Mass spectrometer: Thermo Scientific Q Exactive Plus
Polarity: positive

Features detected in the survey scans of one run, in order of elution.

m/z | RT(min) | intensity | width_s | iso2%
538.059 | 11.45 | 4.4e5 | 7 | -
694.401 | 11.45 | 4.3e5 | 6 | -
565.841 | 11.47 | 1.2e6 | 6 | -
511.059 | 11.47 | 6.6e5 | 3 | -
510.809 | 11.47 | 5.7e5 | 3 | -
635.700 | 11.47 | 5.6e5 | 8 | -
748.443 | 11.47 | 5.5e5 | 3 | -
553.071 | 11.47 | 4.9e5 | 2 | -
577.098 | 11.48 | 1.5e6 | 6 | -
576.848 | 11.48 | 1.4e6 | 6 | -
522.066 | 11.48 | 9.4e5 | 3 | -
521.815 | 11.48 | 8.1e5 | 3 | -
650.710 | 11.48 | 5.7e5 | 7 | -
577.600 | 11.48 | 4.8e5 | 6 | -
599.111 | 11.49 | 1.5e6 | 6 | -
508.180 | 11.49 | 1.5e6 | 4 | -
513.136 | 11.49 | 1.5e6 | 4 | -
588.105 | 11.49 | 1.5e6 | 6 | -
491.154 | 11.49 | 1.4e6 | 3 | -
598.860 | 11.49 | 1.3e6 | 6 | -
587.854 | 11.49 | 1.2e6 | 6 | -
533.072 | 11.49 | 9.5e5 | 4 | -
532.821 | 11.49 | 9.4e5 | 4 | -
550.340 | 11.49 | 6.8e5 | 3 | -
571.079 | 11.49 | 5.1e5 | 6 | -
588.606 | 11.49 | 5.0e5 | 6 | -
586.341 | 11.49 | 4.9e5 | 8 | -
599.613 | 11.49 | 4.5e5 | 5 | -
590.598 | 11.49 | 4.4e5 | 5 | -
524.559 | 11.49 | 4.4e5 | 3 | -
583.848 | 11.49 | 4.4e5 | 5 | -
575.335 | 11.49 | 4.4e5 | 6 | -
555.086 | 11.51 | 1.4e6 | 7 | -
609.867 | 11.51 | 1.3e6 | 6 | -
610.118 | 11.51 | 1.3e6 | 6 | -
544.079 | 11.51 | 1.0e6 | 7 | -
544.329 | 11.51 | 8.5e5 | 4 | -
555.336 | 11.51 | 7.1e5 | 7 | -
597.347 | 11.51 | 5.4e5 | 5 | -
601.604 | 11.51 | 5.0e5 | 4 | -
605.861 | 11.51 | 4.9e5 | 6 | -
582.085 | 11.51 | 4.8e5 | 5 | -
546.572 | 11.51 | 4.4e5 | 6 | -
621.124 | 11.52 | 1.4e6 | 5 | -
631.880 | 11.52 | 1.4e6 | 5 | -
632.131 | 11.52 | 1.4e6 | 5 | -
566.092 | 11.52 | 1.3e6 | 6 | -
620.874 | 11.52 | 1.0e6 | 5 | -
577.349 | 11.52 | 9.1e5 | 6 | -
92.037 | 11.52 | 8.8e5 | 139 | -
627.874 | 11.52 | 6.5e5 | 3 | -
619.361 | 11.52 | 5.6e5 | 4 | -
621.626 | 11.52 | 5.2e5 | 5 | -
627.623 | 11.52 | 5.2e5 | 3 | -
608.355 | 11.52 | 5.1e5 | 5 | -
553.322 | 11.52 | 5.1e5 | 5 | -
536.315 | 11.52 | 5.1e5 | 5 | -
561.836 | 11.52 | 5.0e5 | 6 | -
572.842 | 11.52 | 5.0e5 | 6 | -
614.853 | 11.52 | 4.9e5 | 4 | -
557.327 | 11.52 | 4.9e5 | 11 | -
615.104 | 11.52 | 4.8e5 | 4 | -
557.579 | 11.52 | 4.7e5 | 6 | -
616.868 | 11.52 | 4.7e5 | 5 | -
549.065 | 11.52 | 4.7e5 | 6 | -
610.619 | 11.52 | 4.5e5 | 6 | -
604.098 | 11.52 | 4.3e5 | 5 | -
303.170 | 11.53 | 1.5e6 | 4 | -
643.137 | 11.53 | 1.3e6 | 5 | -
654.144 | 11.53 | 1.2e6 | 5 | -
653.893 | 11.53 | 1.1e6 | 4 | -
642.887 | 11.53 | 9.4e5 | 5 | -
300.159 | 11.53 | 8.6e5 | 4 | -
379.295 | 11.53 | 7.1e5 | 3 | -
613.613 | 11.53 | 5.6e5 | 6 | -
547.322 | 11.53 | 5.4e5 | 4 | -
558.580 | 11.53 | 5.3e5 | 6 | -
579.592 | 11.53 | 5.1e5 | 6 | -
558.329 | 11.53 | 4.8e5 | 6 | -
630.367 | 11.53 | 4.7e5 | 4 | -
591.353 | 11.53 | 4.7e5 | 11 | -
547.573 | 11.53 | 4.7e5 | 4 | -
594.855 | 11.53 | 4.6e5 | 6 | -
654.645 | 11.53 | 4.5e5 | 4 | -
564.078 | 11.53 | 4.5e5 | 6 | -
405.263 | 11.53 | 4.4e5 | 5 | -
676.157 | 11.55 | 1.1e6 | 4 | -
665.151 | 11.55 | 1.1e6 | 4 | -
664.900 | 11.55 | 8.0e5 | 4 | -
675.906 | 11.55 | 7.6e5 | 3 | -
569.587 | 11.55 | 5.6e5 | 5 | -
569.336 | 11.55 | 5.5e5 | 6 | -
602.355 | 11.55 | 5.2e5 | 6 | -
580.593 | 11.55 | 5.0e5 | 6 | -
687.164 | 11.56 | 7.7e5 | 4 | -
440.321 | 11.56 | 7.0e5 | 8 | -
686.913 | 11.56 | 6.5e5 | 3 | -
698.170 | 11.56 | 6.4e5 | 5 | -
591.600 | 11.56 | 5.6e5 | 6 | -
709.177 | 11.56 | 5.5e5 | 4 | -
697.919 | 11.56 | 4.9e5 | 3 | -
602.606 | 11.56 | 4.9e5 | 5 | -
552.207 | 11.57 | 1.8e6 | 3 | -
557.162 | 11.57 | 1.2e6 | 3 | -
535.180 | 11.57 | 6.0e5 | 3 | -
579.754 | 11.57 | 5.9e5 | 6 | -
588.760 | 11.57 | 5.5e5 | 4 | -
720.183 | 11.57 | 4.9e5 | 4 | -
613.362 | 11.57 | 4.4e5 | 6 | -
553.339 | 11.59 | 6.2e5 | 5 | -
562.143 | 11.59 | 5.3e5 | 5 | -
570.948 | 11.59 | 5.3e5 | 5 | -
544.533 | 11.59 | 5.3e5 | 4 | -
553.539 | 11.59 | 4.7e5 | 4 | -
597.163 | 11.59 | 4.5e5 | 4 | -
597.364 | 11.60 | 7.2e5 | 5 | -
419.315 | 11.60 | 7.1e5 | 3 | -
606.169 | 11.60 | 5.6e5 | 5 | -
588.559 | 11.60 | 5.4e5 | 6 | -
579.553 | 11.60 | 4.7e5 | 5 | -
571.149 | 11.60 | 4.5e5 | 5 | -
606.370 | 11.60 | 4.5e5 | 7 | -
623.780 | 11.61 | 6.2e5 | 4 | -
614.975 | 11.61 | 5.9e5 | 5 | -
623.980 | 11.61 | 5.4e5 | 4 | -
632.585 | 11.61 | 5.2e5 | 5 | -
615.175 | 11.61 | 5.2e5 | 5 | -
597.565 | 11.61 | 5.2e5 | 4 | -
641.392 | 11.61 | 5.0e5 | 4 | -
650.195 | 11.61 | 5.0e5 | 4 | -
614.774 | 11.61 | 4.9e5 | 4 | -
650.396 | 11.61 | 4.3e5 | 8 | -
596.233 | 11.63 | 2.2e6 | 3 | -
601.187 | 11.63 | 7.6e5 | 3 | -
667.805 | 11.63 | 5.7e5 | 3 | -
659.000 | 11.63 | 5.3e5 | 4 | -
676.610 | 11.63 | 5.0e5 | 3 | -
641.591 | 11.63 | 4.9e5 | 4 | -
288.159 | 11.63 | 4.9e5 | 3 | -
685.417 | 11.63 | 4.8e5 | 6 | -
632.786 | 11.63 | 4.6e5 | 5 | -
659.201 | 11.63 | 4.6e5 | 4 | -
603.370 | 11.63 | 4.6e5 | 2 | -
685.617 | 11.63 | 4.4e5 | 3 | -
600.160 | 11.63 | 4.4e5 | 4 | -
579.206 | 11.63 | 4.3e5 | 4 | -
260.258 | 11.64 | 1.2e6 | 2 | -
603.537 | 11.64 | 6.4e5 | 3 | -
640.225 | 11.64 | 5.2e5 | 3 | -
618.379 | 11.64 | 5.1e5 | 4 | -
632.889 | 11.64 | 4.8e5 | 2 | -
694.423 | 11.64 | 4.6e5 | 4 | -
309.133 | 11.65 | 8.2e5 | 4 | -
669.576 | 11.65 | 4.7e5 | 2 | -
684.421 | 11.65 | 4.4e5 | 2 | -
640.260 | 11.67 | 1.4e6 | 3 | -
684.286 | 11.71 | 8.5e5 | 4 | -
355.263 | 11.73 | 1.1e6 | 3 | -
500.358 | 11.73 | 4.8e5 | 2 | -
728.312 | 11.73 | 1.4e6 | 4 | -
274.274 | 11.75 | 4.3e5 | 5 | -
772.337 | 11.76 | 2.4e6 | 3 | -
698.265 | 11.76 | 4.8e5 | 4 | -
835.532 | 11.77 | 3.1e6 | 3 | 17
816.364 | 11.77 | 2.7e6 | 3 | -
466.316 | 11.77 | 2.6e6 | 3 | -
245.153 | 11.77 | 7.1e5 | 2 | -
742.290 | 11.77 | 6.6e5 | 3 | -
317.226 | 11.77 | 5.3e5 | 2 | -
508.363 | 11.79 | 3.3e6 | 3 | -
860.390 | 11.79 | 2.0e6 | 3 | -
667.399 | 11.79 | 4.9e5 | 4 | -
904.416 | 11.80 | 1.1e6 | 4 | -
948.442 | 11.81 | 8.2e5 | 3 | -
429.261 | 11.81 | 5.7e5 | 6 | -
492.368 | 11.82 | 1.3e6 | 2 | -
943.525 | 11.82 | 1.1e6 | 3 | -
439.212 | 11.82 | 6.2e5 | 2 | -
992.468 | 11.82 | 5.4e5 | 3 | -
510.238 | 11.84 | 4.9e5 | 5 | -
549.277 | 11.85 | 2.0e6 | 5 | -
483.238 | 11.85 | 9.1e5 | 2 | -
532.251 | 11.85 | 8.3e5 | 4 | -
461.225 | 11.85 | 8.0e5 | 3 | -
540.764 | 11.85 | 7.5e5 | 5 | -
593.304 | 11.86 | 2.5e6 | 5 | -
571.291 | 11.86 | 2.5e6 | 5 | -
303.170 | 11.86 | 1.3e6 | 4 | -
505.251 | 11.86 | 1.2e6 | 3 | -
483.252 | 11.86 | 8.6e5 | 2 | -
562.777 | 11.86 | 7.0e5 | 5 | -
554.264 | 11.86 | 6.7e5 | 4 | -
576.277 | 11.86 | 5.9e5 | 5 | -
420.228 | 11.88 | 3.1e6 | 4 | -
615.317 | 11.88 | 2.1e6 | 4 | -
412.290 | 11.88 | 1.9e6 | 6 | -
637.330 | 11.88 | 1.8e6 | 4 | -
527.264 | 11.88 | 1.3e6 | 5 | -
295.144 | 11.88 | 8.3e5 | 4 | -
606.803 | 11.88 | 7.7e5 | 4 | -
584.790 | 11.88 | 6.8e5 | 5 | -
395.264 | 11.88 | 6.0e5 | 6 | -
628.816 | 11.88 | 5.9e5 | 4 | -
575.372 | 11.88 | 5.8e5 | 4 | -
598.290 | 11.88 | 5.4e5 | 4 | -
518.751 | 11.88 | 4.5e5 | 5 | -
681.356 | 11.89 | 1.8e6 | 4 | -
659.343 | 11.89 | 1.7e6 | 3 | -
703.369 | 11.89 | 1.6e6 | 4 | -
406.352 | 11.89 | 6.0e5 | 3 | -
650.830 | 11.89 | 5.2e5 | 3 | -
672.842 | 11.89 | 4.7e5 | 3 | -
362.326 | 11.90 | 2.5e6 | 3 | -
725.381 | 11.90 | 1.2e6 | 3 | -
769.407 | 11.90 | 9.6e5 | 2 | -
747.395 | 11.90 | 8.8e5 | 3 | -
250.178 | 11.90 | 8.5e5 | 5 | -
791.421 | 11.90 | 8.0e5 | 3 | -
578.280 | 11.90 | 7.1e5 | 4 | -
813.433 | 11.90 | 6.7e5 | 4 | -
600.293 | 11.90 | 6.0e5 | 4 | -
622.306 | 11.90 | 5.7e5 | 4 | -
556.267 | 11.90 | 5.0e5 | 6 | -
534.254 | 11.90 | 4.9e5 | 3 | -
644.319 | 11.90 | 4.7e5 | 4 | -
835.949 | 11.92 | 4.6e5 | 4 | -
296.176 | 11.93 | 2.2e6 | 4 | -
357.278 | 11.94 | 1.8e6 | 3 | -
490.283 | 11.94 | 1.0e6 | 3 | -
562.976 | 11.94 | 5.4e5 | 2 | -
680.379 | 11.96 | 1.5e6 | 5 | -
647.373 | 11.96 | 1.4e6 | 5 | -
636.351 | 11.96 | 1.4e6 | 2 | -
651.028 | 11.96 | 1.4e6 | 3 | -
483.352 | 11.96 | 1.3e6 | 6 | -
695.389 | 11.96 | 1.2e6 | 5 | -
622.011 | 11.96 | 1.1e6 | 6 | -
709.729 | 11.96 | 9.2e5 | 6 | -
666.037 | 11.96 | 8.7e5 | 5 | -
625.109 | 11.96 | 8.1e5 | 5 | -
313.237 | 11.96 | 4.4e5 | 9 | -
97.424 | 11.97 | 3.4e6 | 3 | -
514.357 | 11.97 | 1.6e6 | 3 | -
635.863 | 11.97 | 1.5e6 | 4 | -
694.393 | 11.97 | 1.3e6 | 3 | -
739.417 | 11.97 | 1.2e6 | 3 | -
505.333 | 11.97 | 1.1e6 | 4 | -
735.427 | 11.97 | 1.1e6 | 4 | -
688.343 | 11.97 | 8.9e5 | 3 | -
753.756 | 11.97 | 8.4e5 | 2 | -
635.381 | 11.97 | 8.3e5 | 5 | -
617.596 | 11.97 | 8.2e5 | 3 | -
656.179 | 11.97 | 8.0e5 | 4 | -
679.889 | 11.97 | 7.9e5 | 7 | -
685.373 | 11.97 | 7.6e5 | 4 | -
664.981 | 11.97 | 7.3e5 | 6 | -
588.430 | 11.97 | 6.7e5 | 4 | -
657.876 | 11.97 | 6.5e5 | 6 | -
657.392 | 11.97 | 6.4e5 | 6 | -
754.886 | 11.97 | 5.3e5 | 4 | -
797.466 | 11.98 | 1.8e6 | 3 | -
650.366 | 11.98 | 1.6e6 | 3 | -
690.898 | 11.98 | 1.2e6 | 4 | -
724.405 | 11.98 | 9.8e5 | 6 | -
670.362 | 11.98 | 7.9e5 | 3 | -
544.404 | 11.98 | 7.3e5 | 4 | -
602.844 | 11.98 | 7.0e5 | 5 | -
641.347 | 11.98 | 6.5e5 | 4 | -
228.231 | 11.98 | 6.4e5 | 7 | -
661.375 | 11.98 | 6.4e5 | 5 | -
658.128 | 11.98 | 6.2e5 | 5 | -
654.352 | 11.98 | 5.1e5 | 5 | -
409.294 | 12.00 | 3.4e6 | 2 | -
355.262 | 12.00 | 2.3e6 | 3 | -
392.287 | 12.00 | 1.2e6 | 5 | -
260.258 | 12.00 | 6.5e5 | 3 | -
440.285 | 12.01 | 5.4e5 | 5 | -
231.246 | 12.02 | 7.4e5 | 2 | -
110.521 | 12.02 | 6.1e5 | 3 | -
676.483 | 12.02 | 4.9e5 | 4 | -
338.216 | 12.03 | 1.3e6 | 4 | -
407.278 | 12.03 | 8.2e5 | 2 | -
101.059 | 12.03 | 4.4e5 | 9 | -
302.268 | 12.05 | 1.2e6 | 2 | -
99.013 | 12.05 | 7.9e5 | 5 | -
384.307 | 12.05 | 4.5e5 | 2 | -
135.080 | 12.06 | 2.1e6 | 6 | -
468.331 | 12.06 | 9.5e5 | 2 | -
415.283 | 12.06 | 7.3e5 | 2 | -
288.253 | 12.07 | 3.7e6 | 3 | -
426.305 | 12.07 | 1.6e6 | 6 | -
330.300 | 12.07 | 1.1e6 | 2 | -
110.521 | 12.07 | 8.3e5 | 4 | -
357.278 | 12.07 | 6.9e5 | 2 | -
409.279 | 12.07 | 5.9e5 | 5 | -
456.332 | 12.09 | 6.2e5 | 2 | -
385.309 | 12.10 | 3.5e6 | 3 | -
421.331 | 12.10 | 1.1e6 | 2 | -
457.323 | 12.10 | 4.5e5 | 4 | -
302.214 | 12.11 | 1.1e6 | 2 | -
200.995 | 12.11 | 5.4e5 | 16 | -
479.336 | 12.11 | 4.9e5 | 3 | -
485.267 | 12.13 | 1.1e6 | 2 | -
498.362 | 12.13 | 8.5e5 | 7 | -
316.284 | 12.13 | 8.5e5 | 3 | -
254.247 | 12.13 | 6.0e5 | 2 | -
398.181 | 12.13 | 5.3e5 | 4 | -
450.378 | 12.13 | 5.2e5 | 3 | -
108.517 | 12.13 | 4.6e5 | 11 | -
110.521 | 12.14 | 9.9e5 | 8 | -
386.290 | 12.14 | 6.4e5 | 3 | -
258.242 | 12.15 | 4.6e5 | 3 | -
223.988 | 12.15 | 4.5e5 | 12 | -
481.297 | 12.16 | 1.0e6 | 3 | -
401.341 | 12.16 | 1.0e6 | 3 | -
534.344 | 12.16 | 8.4e5 | 3 | -
300.289 | 12.16 | 5.2e5 | 2 | -
98.013 | 12.16 | 4.6e5 | 12 | -
431.314 | 12.18 | 1.1e6 | 2 | -
383.330 | 12.18 | 7.1e5 | 4 | -
332.315 | 12.19 | 2.0e6 | 3 | -
99.013 | 12.19 | 1.1e6 | 13 | -
424.305 | 12.20 | 2.9e6 | 3 | -
371.257 | 12.22 | 2.9e6 | 3 | 57
319.190 | 12.22 | 1.6e6 | 3 | -
815.565 | 12.22 | 1.5e6 | 2 | -
418.211 | 12.22 | 1.1e6 | 3 | -
832.591 | 12.22 | 8.5e5 | 3 | -
107.085 | 12.22 | 6.7e5 | 3 | -
762.433 | 12.22 | 6.6e5 | 3 | -
453.356 | 12.22 | 6.4e5 | 4 | -
147.116 | 12.22 | 6.0e5 | 6 | -
727.414 | 12.22 | 5.5e5 | 6 | -
115.094 | 12.22 | 5.1e5 | 85 | -
90.951 | 12.23 | 3.2e6 | 3 | -
640.396 | 12.23 | 2.8e6 | 3 | -
92.731 | 12.23 | 2.4e6 | 3 | -
97.424 | 12.23 | 2.3e6 | 4 | -
91.054 | 12.23 | 2.2e6 | 3 | -
337.252 | 12.23 | 1.9e6 | 3 | -
504.239 | 12.23 | 1.8e6 | 5 | 37
105.070 | 12.23 | 1.7e6 | 3 | -
145.101 | 12.23 | 1.4e6 | 3 | -
92.843 | 12.23 | 1.3e6 | 3 | -
159.116 | 12.23 | 1.2e6 | 3 | -
119.085 | 12.23 | 1.2e6 | 3 | -
246.121 | 12.23 | 1.2e6 | 5 | -
131.085 | 12.23 | 8.5e5 | 5 | -
450.320 | 12.23 | 7.7e5 | 4 | -
118.065 | 12.23 | 7.5e5 | 3 | -
133.101 | 12.23 | 7.1e5 | 3 | -
313.216 | 12.23 | 5.6e5 | 3 | -
690.383 | 12.23 | 5.5e5 | 6 | -
95.085 | 12.23 | 5.1e5 | 5 | -
700.595 | 12.23 | 4.7e5 | 4 | -
90.839 | 12.24 | 2.2e6 | 3 | -
463.213 | 12.24 | 2.1e6 | 5 | -
200.237 | 12.24 | 1.7e6 | 6 | -
436.253 | 12.24 | 1.1e6 | 4 | -
709.402 | 12.24 | 5.3e5 | 6 | -
697.386 | 12.24 | 5.2e5 | 6 | -
563.274 | 12.24 | 4.6e5 | 5 | -
390.262 | 12.26 | 1.6e6 | 5 | -
761.422 | 12.26 | 8.4e5 | 5 | -
761.170 | 12.26 | 7.0e5 | 2 | -
794.440 | 12.26 | 4.8e5 | 4 | -
256.263 | 12.27 | 1.5e6 | 3 | -
717.144 | 12.27 | 9.7e5 | 2 | -
684.374 | 12.27 | 8.1e5 | 5 | -
728.151 | 12.27 | 7.9e5 | 3 | -
728.401 | 12.27 | 7.2e5 | 5 | -
750.415 | 12.27 | 6.6e5 | 2 | -
717.394 | 12.27 | 6.3e5 | 3 | -
706.390 | 12.27 | 5.8e5 | 5 | -
356.278 | 12.28 | 1.7e6 | 3 | -
110.521 | 12.28 | 1.2e6 | 5 | -
344.279 | 12.30 | 1.5e6 | 3 | -
424.289 | 12.30 | 6.3e5 | 4 | -
847.453 | 12.30 | 5.6e5 | 3 | -
389.267 | 12.31 | 2.8e6 | 3 | -
172.169 | 12.31 | 1.3e6 | 3 | -
481.297 | 12.31 | 1.3e6 | 6 | -
788.418 | 12.31 | 1.2e6 | 6 | -
281.247 | 12.31 | 9.9e5 | 2 | -
818.102 | 12.31 | 8.9e5 | 4 | -
773.741 | 12.31 | 8.7e5 | 4 | -
789.086 | 12.31 | 8.2e5 | 5 | -
803.093 | 12.31 | 6.9e5 | 3 | -
488.244 | 12.32 | 2.7e6 | 5 | -
243.210 | 12.32 | 2.5e6 | 3 | -
189.163 | 12.32 | 2.4e6 | 3 | -
175.148 | 12.32 | 2.3e6 | 2 | -
215.179 | 12.32 | 2.1e6 | 3 | -
91.054 | 12.32 | 2.1e6 | 3 | -
321.256 | 12.32 | 2.0e6 | 2 | -
105.069 | 12.32 | 2.0e6 | 3 | -
401.338 | 12.32 | 1.8e6 | 5 | -
636.917 | 12.32 | 1.8e6 | 2 | -
229.194 | 12.32 | 1.8e6 | 3 | -
398.304 | 12.32 | 1.7e6 | 3 | -
